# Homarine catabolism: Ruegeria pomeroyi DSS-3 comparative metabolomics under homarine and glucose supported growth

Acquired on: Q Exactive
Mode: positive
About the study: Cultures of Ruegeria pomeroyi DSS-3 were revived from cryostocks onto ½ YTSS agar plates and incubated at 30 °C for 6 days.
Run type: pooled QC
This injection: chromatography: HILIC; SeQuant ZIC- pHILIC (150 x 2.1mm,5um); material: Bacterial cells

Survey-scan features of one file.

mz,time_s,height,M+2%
126.1045,468,1.9e5,-
190.1074,469,9.0e5,-
123.1032,469,3.9e5,-
130.1592,471,1.9e6,-
144.9822,473,1.2e6,-
141.0739,477,1.0e6,-
98.0718,477,8.5e5,-
112.0873,477,4.6e5,-
97.0766,477,3.5e5,-
110.0717,477,3.1e5,-
142.0801,477,3.1e5,-
140.0819,477,2.4e5,-
137.0823,477,2.3e5,-
122.0716,477,2.1e5,-
95.0609,477,2.1e5,-
85.1328,477,1.7e5,-
137.0459,479,4.3e5,12
291.0699,479,3.7e5,-
98.0718,484,7.0e5,-
141.0739,484,5.3e5,-
112.0873,484,4.3e5,-
110.0717,484,3.5e5,-
97.0765,484,3.1e5,-
140.0819,484,2.8e5,-
137.0822,484,2.1e5,-
122.0715,484,2.0e5,-
126.0664,484,1.9e5,-
124.0871,484,1.9e5,-
139.1428,486,3.7e5,-
139.1428,490,3.6e5,-
139.0503,493,2.6e5,-
124.8975,498,1.8e5,-
126.8955,499,1.9e5,-
175.1078,500,1.8e5,-
134.0813,511,3.4e5,-
199.0377,514,2.0e5,-
197.0397,514,1.8e5,-
194.1177,515,1.2e6,-
112.0509,515,2.2e5,-
61.0404,520,2.7e5,-
138.0550,524,4.6e5,5
331.0829,524,2.7e5,-
156.0515,525,2.1e5,-
155.0541,526,1.8e7,-
152.0567,526,3.7e5,99
139.0502,526,2.1e5,-
177.0361,530,3.1e6,-
218.0627,530,2.6e5,-
258.1175,530,2.0e5,-
60.0582,530,1.7e5,-
86.0606,531,3.3e5,-
72.0815,531,3.1e5,-
62.0608,532,5.6e5,-
193.0101,532,4.3e5,-
234.0771,537,4.5e5,7
126.1367,538,1.6e6,-
80.1317,538,5.2e5,-
139.0179,538,2.8e5,-
104.0710,539,3.8e6,1
215.0816,541,3.6e5,-
295.1289,542,3.0e5,-
122.0814,545,2.9e6,-
80.9485,545,2.0e5,-
261.1446,551,7.5e5,-
143.0816,552,8.2e5,-
73.0767,558,2.1e6,-
98.0718,558,2.0e6,-
101.0714,558,1.9e6,-
102.0666,558,8.0e5,-
112.0873,558,6.3e5,-
75.0560,558,6.1e5,-
141.0739,558,5.5e5,-
117.0661,558,5.2e5,-
97.0765,558,4.9e5,-
89.0715,558,4.5e5,-
140.0819,558,4.4e5,-
87.0923,558,3.8e5,-
141.1135,558,3.2e5,-
110.0717,558,3.2e5,-
87.0559,558,3.1e5,-
181.0115,558,3.1e5,-
89.0352,558,3.0e5,-
69.0455,558,2.9e5,-
115.0869,558,2.8e5,-
126.0664,558,2.7e5,-
131.0817,558,2.7e5,-
113.0713,558,2.6e5,-
99.0558,558,2.6e5,-
85.0766,558,2.5e5,-
103.0871,558,2.4e5,-
100.0510,558,2.3e5,-
114.0665,558,2.2e5,-
124.1003,558,2.2e5,-
84.0563,558,2.1e5,-
124.0872,558,2.0e5,-
103.0507,558,1.9e5,-
145.0972,558,1.9e5,-
91.0508,558,1.8e5,-
88.0511,558,1.8e5,-
117.0743,561,1.8e5,-
158.1176,563,6.3e6,-
116.0709,563,3.1e6,-
70.0659,563,3.2e5,-
60.0582,563,2.0e5,-
123.1148,564,5.2e6,1
122.1085,564,1.2e6,-
194.1177,564,6.1e5,-
77.1098,564,4.1e5,-
121.1022,565,3.2e5,-
284.0989,565,2.1e5,-
152.0568,566,1.8e5,-
182.0813,575,2.4e5,-
118.0654,579,3.4e5,-
212.0952,580,5.5e6,-
102.1282,580,1.1e6,-
60.0582,583,2.2e5,-
161.0921,584,4.2e7,1
144.0656,584,1.2e7,1
115.0869,584,1.0e6,-
84.0450,584,9.6e5,-
162.0897,584,3.5e5,-
98.0605,584,1.8e5,-
205.1184,584,1.8e5,-
130.0500,585,1.3e6,-
391.0533,585,2.5e5,-
713.0671,586,6.6e6,-
711.0701,586,5.5e6,-
709.0731,586,2.8e6,-
719.0583,586,1.3e6,-
552.0603,586,6.2e5,-
605.0633,586,3.4e5,-
658.0668,586,2.5e5,-
94.0456,586,2.2e5,-
609.0573,586,1.8e5,-
551.0619,587,4.0e5,-
285.0469,587,2.7e5,-
715.0641,588,5.2e6,-
501.0541,588,4.4e5,-
660.0641,588,2.8e5,-
550.0630,588,2.5e5,-
342.0444,588,2.5e5,-
177.0436,589,5.0e5,-
336.0531,589,3.7e5,-
503.0511,589,2.1e5,-
340.0473,590,6.0e5,-
442.0598,590,2.0e5,-
495.0629,590,1.8e5,-
338.0501,591,7.7e5,-
446.0538,591,6.1e5,-
716.0617,591,5.1e5,-
607.0603,591,3.5e5,-
393.0503,593,2.4e5,-
717.0612,594,3.1e6,-
707.0761,594,7.1e5,-
712.0681,594,6.1e5,-
553.0589,594,5.5e5,-
179.0406,594,4.8e5,-
554.0572,594,4.5e5,-
721.0553,594,4.2e5,-
448.0508,594,3.9e5,-
556.0542,594,2.1e5,-
662.0608,594,1.9e5,-
714.0648,595,6.7e5,-
499.0570,595,6.2e5,-
444.0567,595,5.4e5,-
118.0654,595,3.2e5,-
555.0559,595,3.0e5,-
497.0600,596,4.7e5,-
97.0765,596,2.9e5,-
158.1540,597,3.8e5,-
97.0765,602,4.7e5,-
143.0816,603,4.7e6,-
194.0098,603,1.7e5,-
247.1289,604,1.5e6,2
60.0582,607,1.8e5,-
247.0579,608,3.8e5,-
182.0330,610,2.6e5,-
144.0656,612,9.6e5,-
162.0761,613,9.2e6,1
98.0606,613,8.4e5,-
116.0709,613,3.3e5,-
125.0381,615,2.2e5,-
86.0607,616,2.6e5,-
104.0711,617,2.9e6,-
158.1177,620,7.4e5,-
60.0582,631,1.8e5,-
128.9537,632,2.3e5,-
120.0658,637,5.5e5,-
138.0884,639,2.2e5,-
191.1027,640,5.1e5,-
130.0472,642,7.2e5,4
181.1274,642,3.4e5,-
169.1274,642,2.9e5,-
60.0582,643,1.9e5,-
128.9536,644,2.1e5,-
128.9537,648,2.3e5,-
129.0660,649,1.5e6,-
128.9537,652,2.3e5,-
97.9918,653,2.3e5,-
128.9537,661,2.1e5,-
